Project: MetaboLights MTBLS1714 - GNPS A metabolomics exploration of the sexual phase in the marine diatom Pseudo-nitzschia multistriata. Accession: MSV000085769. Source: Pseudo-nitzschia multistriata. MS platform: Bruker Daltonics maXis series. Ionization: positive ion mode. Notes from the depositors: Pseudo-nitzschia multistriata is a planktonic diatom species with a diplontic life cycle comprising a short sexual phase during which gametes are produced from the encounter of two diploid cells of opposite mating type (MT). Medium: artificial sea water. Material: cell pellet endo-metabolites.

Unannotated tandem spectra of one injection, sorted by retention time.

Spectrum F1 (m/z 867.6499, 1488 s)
strong (>30%): 433.239 445.203 459.219 460.226 461.234 505.224 533.256 593.277
medium (5-30%): 417.208 431.187 431.224 432.194 432.232 434.247 446.210 447.218 473.234 487.248 519.240 592.269 594.281 867.648

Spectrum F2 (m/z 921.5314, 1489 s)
strong (>30%): 625.222 626.225 627.220 643.233
medium (5-30%): 478.191 483.219 484.226 493.179 494.184 507.160 523.188 537.204 538.209 628.225 642.226 644.237 645.229 646.234 903.518 904.524 905.524 921.529

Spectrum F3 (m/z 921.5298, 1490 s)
strong (>30%): 625.222 626.225 627.221 643.233
medium (5-30%): 483.218 485.198 509.170 522.183 523.188 537.204 538.206 628.220 642.223 644.233 645.230 903.516 904.522 905.522 919.680 921.528
weak (<5%): 441.207 495.157

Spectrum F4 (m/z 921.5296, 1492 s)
strong (>30%): 625.222 626.225 643.232
medium (5-30%): 478.193 483.221 493.181 495.161 507.158 519.195 522.183 523.189 537.206 538.212 627.221 628.223 644.234 645.232 903.521 904.522 905.521 919.679 921.529

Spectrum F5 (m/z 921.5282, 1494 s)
strong (>30%): 625.221 626.224 627.219 643.232
medium (5-30%): 483.218 493.179 509.173 519.197 520.165 522.181 523.188 537.205 539.203 565.198 628.223 644.233 645.228 903.520 904.520 905.520 919.681 921.526

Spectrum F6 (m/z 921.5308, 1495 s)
strong (>30%): 625.221 626.226 643.232
medium (5-30%): 464.177 483.218 487.215 493.180 507.159 509.174 522.183 523.188 537.205 538.208 627.221 628.221 642.225 644.234 645.231 903.519 904.521 905.521 921.530

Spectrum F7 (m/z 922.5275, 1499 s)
strong (>30%): 625.222 626.225 627.222 643.233
medium (5-30%): 464.175 478.190 483.218 493.177 519.195 522.183 537.205 538.209 539.204 628.222 642.223 644.235 645.232 903.520 904.524 905.520
weak (<5%): 499.212 920.681

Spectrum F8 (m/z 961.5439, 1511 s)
strong (>30%): 539.243 893.556 894.560
medium (5-30%): 510.203 511.206 524.220 540.247 615.259 616.262 637.236 895.562 915.539 916.543
weak (<5%): 525.223 541.248 636.232 893.668 894.668

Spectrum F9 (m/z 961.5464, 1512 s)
strong (>30%): 539.242 893.556 894.561
medium (5-30%): 510.204 511.208 524.219 540.246 615.259 616.262 637.239 893.665 895.563 915.539 916.543
weak (<5%): 509.198 523.212 525.224

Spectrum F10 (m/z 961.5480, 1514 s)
strong (>30%): 539.243 893.556 894.559
medium (5-30%): 510.203 511.207 524.218 525.222 540.246 615.260 616.263 637.237 895.563 915.538 916.543
weak (<5%): 495.178 636.233 917.543

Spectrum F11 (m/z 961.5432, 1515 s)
strong (>30%): 539.243 893.556 894.560
medium (5-30%): 510.204 511.208 524.220 540.247 615.259 616.260 637.240 895.564 915.539 916.542
weak (<5%): 525.220 636.234 638.243 893.665 896.564

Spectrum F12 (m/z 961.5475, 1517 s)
strong (>30%): 539.242 893.556 894.559
medium (5-30%): 510.202 511.206 524.218 540.245 615.258 616.262 637.238 895.563 915.537 916.539
weak (<5%): 509.195 523.209 525.223 636.231 638.244 893.664 896.564

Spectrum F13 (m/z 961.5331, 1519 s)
strong (>30%): 539.242 893.557 894.560
medium (5-30%): 510.204 511.208 524.218 540.246 615.258 616.263 637.240 895.562 915.538 916.542
weak (<5%): 509.196 636.232 896.568

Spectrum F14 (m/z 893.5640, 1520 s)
strong (>30%): 539.243 615.259 893.557
medium (5-30%): 509.196 510.203 511.208 524.219 540.247 616.263
weak (<5%): 495.179 496.185 512.211 523.211 525.223 538.237 541.249 583.233 584.235 614.251 617.265

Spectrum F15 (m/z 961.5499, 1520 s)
strong (>30%): 539.243 893.557 894.560
medium (5-30%): 510.204 511.206 524.219 525.224 540.246 615.260 616.263 637.239 895.562 915.539 916.541 917.547
weak (<5%): 509.195 523.209 561.222 617.265 896.565

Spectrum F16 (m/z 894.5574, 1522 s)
strong (>30%): 510.203 539.242 540.246 615.259 894.560
medium (5-30%): 509.194 511.207 523.211 524.218 525.222 541.248 616.262 617.266
weak (<5%): 495.179 538.234 583.234 614.251

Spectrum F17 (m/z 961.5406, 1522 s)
strong (>30%): 893.557 894.561
medium (5-30%): 510.204 511.206 524.219 539.243 540.246 615.259 616.264 637.240 895.562 915.540 916.545
weak (<5%): 525.222 561.224 636.232 917.545

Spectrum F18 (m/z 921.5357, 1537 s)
strong (>30%): 643.233 644.236 921.531
medium (5-30%): 487.213 495.159 507.159 509.171 521.173 522.181 523.187 537.206 538.210 539.204 625.223 626.226 627.221 642.226 645.232 646.234
weak (<5%): 496.166

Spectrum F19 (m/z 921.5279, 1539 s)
strong (>30%): 643.233 644.236 645.232 921.533
medium (5-30%): 487.211 495.159 496.165 507.159 509.174 521.174 522.179 523.190 524.185 537.205 538.207 539.202 555.218 625.222 626.226 627.220 642.225 646.233

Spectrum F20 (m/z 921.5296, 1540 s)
strong (>30%): 643.233 644.234 645.231 921.531
medium (5-30%): 487.213 494.186 495.160 496.164 507.159 509.175 522.183 523.189 537.207 538.211 539.204 555.219 625.222 626.224 627.223 642.223 646.234

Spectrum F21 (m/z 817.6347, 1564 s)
strong (>30%): 817.634

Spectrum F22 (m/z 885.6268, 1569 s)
strong (>30%): 817.633 818.636
medium (5-30%): 819.642

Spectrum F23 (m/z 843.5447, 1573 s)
strong (>30%): 503.247 565.246 566.250
medium (5-30%): 405.210 420.232 433.240 445.204 446.210 447.217 460.226 461.233 473.197 488.223 491.208 504.249 521.256 843.546

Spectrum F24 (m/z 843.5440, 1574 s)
strong (>30%): 503.246 565.246 566.250
medium (5-30%): 405.209 419.223 420.231 433.240 445.204 446.210 447.218 460.226 461.232 473.197 474.204 488.223 491.208 493.259 504.250 521.256 843.544
weak (<5%): 567.254

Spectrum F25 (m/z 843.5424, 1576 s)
strong (>30%): 503.246 565.246
medium (5-30%): 405.210 419.224 420.234 431.186 445.204 447.220 460.227 473.202 488.221 491.209 504.249 521.257 566.250 567.253 843.542
weak (<5%): 406.212 433.238 459.217 461.235 487.214

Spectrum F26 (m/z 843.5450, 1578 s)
strong (>30%): 503.246 565.247 566.250
medium (5-30%): 405.209 419.224 420.232 433.240 434.246 445.204 447.218 460.226 461.232 473.200 487.214 488.222 489.226 491.209 504.249 521.256 567.253 843.545
weak (<5%): 406.212

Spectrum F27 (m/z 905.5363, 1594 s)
strong (>30%): 494.186 567.216 627.238 905.535
medium (5-30%): 430.914 459.217 460.225 465.145 479.163 480.167 481.172 493.178 495.193 496.185 539.182 568.220 569.216 626.229 628.239 629.236 630.239 903.564

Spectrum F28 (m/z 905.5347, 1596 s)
strong (>30%): 567.216 627.238 905.535
medium (5-30%): 445.203 459.219 460.223 465.149 467.200 479.164 480.168 481.163 493.179 494.187 495.190 496.188 507.195 539.184 568.221 569.217 626.229 628.240 629.235

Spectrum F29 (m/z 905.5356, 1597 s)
strong (>30%): 479.164 494.186 567.216 627.237 905.535
medium (5-30%): 458.209 459.219 460.224 465.147 467.201 480.170 481.176 493.180 495.193 496.186 497.193 539.186 568.220 569.215 626.231 628.239 629.236

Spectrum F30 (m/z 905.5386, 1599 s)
strong (>30%): 567.217 627.238 905.535
medium (5-30%): 226.952 459.218 460.225 467.200 479.164 480.170 481.176 493.179 494.187 495.193 496.187 497.194 507.195 539.186 568.220 569.215 626.231 628.240 629.235

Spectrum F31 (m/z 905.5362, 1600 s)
strong (>30%): 479.164 494.187 567.216 627.237 905.535
medium (5-30%): 431.223 459.219 460.223 465.148 467.200 480.168 481.172 493.181 495.192 496.186 507.195 539.185 568.219 569.215 626.229 628.240 629.236

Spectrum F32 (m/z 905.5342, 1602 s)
strong (>30%): 567.216 627.237 905.535
medium (5-30%): 458.211 459.218 460.223 465.147 467.201 479.164 480.169 481.175 493.179 494.187 495.193 496.188 507.195 539.184 568.219 569.215 626.230 628.240 629.235

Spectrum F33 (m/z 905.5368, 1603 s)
strong (>30%): 479.164 494.187 567.217 627.238 905.536
medium (5-30%): 443.188 459.218 460.223 465.148 467.202 480.169 481.176 493.180 495.193 496.188 497.191 539.185 568.220 569.215 626.230 628.240 629.235

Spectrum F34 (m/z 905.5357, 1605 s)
strong (>30%): 494.186 567.217 627.238 905.536
medium (5-30%): 445.202 459.218 460.224 465.148 467.200 479.164 480.169 481.166 493.179 495.192 496.190 539.185 540.188 568.219 569.215 626.230 628.240 629.237

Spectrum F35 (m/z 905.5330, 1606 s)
strong (>30%): 494.187 567.217 627.238 905.535
medium (5-30%): 458.210 459.218 460.225 465.148 467.200 479.165 480.170 481.174 493.179 495.192 496.188 507.196 539.184 568.219 569.215 626.229 628.240 629.235

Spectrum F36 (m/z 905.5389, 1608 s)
strong (>30%): 479.164 494.187 567.217 627.238 905.537
medium (5-30%): 458.210 459.219 460.224 465.148 467.200 480.170 481.172 493.180 495.193 496.186 507.195 539.186 568.221 569.215 626.232 628.241 629.237

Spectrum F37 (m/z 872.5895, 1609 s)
strong (>30%): 459.219 460.225 461.233 533.256 593.277 594.280 872.579
medium (5-30%): 418.214 431.188 432.193 432.230 433.239 434.244 445.203 446.210 447.217 462.237 473.235 505.225 506.229 534.260 592.270

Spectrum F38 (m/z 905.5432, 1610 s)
strong (>30%): 494.187 567.217 627.239 905.537
medium (5-30%): 459.219 460.225 465.149 467.201 479.164 480.170 481.176 493.181 495.193 496.189 497.191 507.196 539.186 568.220 569.216 626.232 628.241 629.236

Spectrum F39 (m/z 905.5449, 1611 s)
strong (>30%): 479.164 494.188 567.217 627.239 905.537
medium (5-30%): 459.218 460.225 465.149 467.201 480.171 481.175 493.180 495.193 496.188 507.195 539.186 540.188 568.220 569.215 626.231 628.241 629.237

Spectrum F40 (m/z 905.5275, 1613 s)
strong (>30%): 494.187 567.217 627.238 905.537
medium (5-30%): 459.218 460.225 465.150 467.201 479.164 480.169 481.165 493.180 495.192 496.190 497.192 507.196 539.185 568.220 569.215 626.230 628.241 629.237

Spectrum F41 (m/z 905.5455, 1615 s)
strong (>30%): 494.187 567.217 627.238 905.536
medium (5-30%): 459.218 460.223 465.148 467.200 479.164 480.169 481.174 493.180 495.192 496.188 497.191 507.195 539.185 568.219 569.215 626.230 628.241 629.236

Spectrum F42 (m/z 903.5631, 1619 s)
strong (>30%): 459.218 479.164 493.180 494.187 495.193 567.217 568.221 627.238 628.240
medium (5-30%): 460.224 465.149 467.200 480.169 481.177 496.190 507.196 539.184 569.215 625.266 626.231 629.237 903.566

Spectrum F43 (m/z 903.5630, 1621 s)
strong (>30%): 459.218 479.164 493.179 494.186 495.193 567.216 627.237 628.239
medium (5-30%): 460.224 465.149 467.202 480.169 481.179 496.190 507.195 539.184 568.219 569.213 625.267 626.230 629.236 903.565

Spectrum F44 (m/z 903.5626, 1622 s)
strong (>30%): 459.218 479.164 493.180 494.187 495.192 567.217 627.237 628.240
medium (5-30%): 460.226 465.147 467.200 480.169 481.177 503.245 507.196 539.186 568.220 569.214 625.264 626.230 629.237 903.564

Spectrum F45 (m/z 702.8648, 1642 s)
strong (>30%): 90.977 226.952
medium (5-30%): 158.964 294.940 362.927 430.915
weak (<5%): 227.955

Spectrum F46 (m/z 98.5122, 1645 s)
strong (>30%): 72.937 77.999 87.004
medium (5-30%): 55.934 57.935 68.993 78.999 81.938 82.997 88.004 89.002 96.009 97.010
weak (<5%): 59.930 74.938 77.001 79.997 83.997 86.007 90.948 97.000

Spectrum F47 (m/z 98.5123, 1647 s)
strong (>30%): 77.999 87.004
medium (5-30%): 68.993 72.937 78.999 81.938 82.997 86.007 88.005 96.010 97.010
weak (<5%): 55.934 57.935 89.002 90.948 96.999

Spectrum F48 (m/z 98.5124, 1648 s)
strong (>30%): 77.999 87.004
medium (5-30%): 68.993 72.937 81.938 82.997 88.005 96.010
weak (<5%): 55.934 57.935 77.001 78.999 86.006 89.002 97.000 97.010

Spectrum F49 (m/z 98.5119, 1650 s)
strong (>30%): 77.999 87.004
medium (5-30%): 68.993 72.937 81.937 82.997 88.005 96.009
weak (<5%): 55.934 77.002 78.999 86.006 89.003 97.000 97.010

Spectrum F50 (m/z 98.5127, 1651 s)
strong (>30%): 77.999 87.004
medium (5-30%): 68.994 72.937 81.938 82.996 88.005 96.009 97.000
weak (<5%): 55.934 77.001 78.999 86.006 89.002 97.010

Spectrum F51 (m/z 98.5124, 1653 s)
strong (>30%): 77.999 87.004
medium (5-30%): 68.994 72.937 81.937 82.997 88.005 96.009 97.000
weak (<5%): 55.935 78.999 86.007 90.948 97.009

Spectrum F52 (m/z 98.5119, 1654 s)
strong (>30%): 77.999 87.004
medium (5-30%): 55.934 68.993 72.937 81.938 82.997 88.005 96.010 97.000
weak (<5%): 77.001 78.999 86.006 97.009

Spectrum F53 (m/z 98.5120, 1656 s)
strong (>30%): 77.999 87.004
medium (5-30%): 68.993 72.937 81.938 82.996 96.009
weak (<5%): 55.934 77.001 78.999 86.006 88.005 90.948 97.000 97.010

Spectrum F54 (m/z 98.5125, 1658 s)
strong (>30%): 77.999 82.996 87.004
medium (5-30%): 68.993 72.937 81.937 88.004 96.009 97.000
weak (<5%): 55.934 77.001 78.999 81.999 86.006 97.009

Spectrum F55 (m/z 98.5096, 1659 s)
strong (>30%): 72.937 77.999 87.004
medium (5-30%): 55.934 68.993 81.937 82.996 96.009
weak (<5%): 77.001 78.999 86.006 88.004 90.948 97.000 97.010

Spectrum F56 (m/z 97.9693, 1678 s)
strong (>30%): 72.937 77.999 87.004
medium (5-30%): 55.934 81.938 82.997 86.006 88.004 96.010
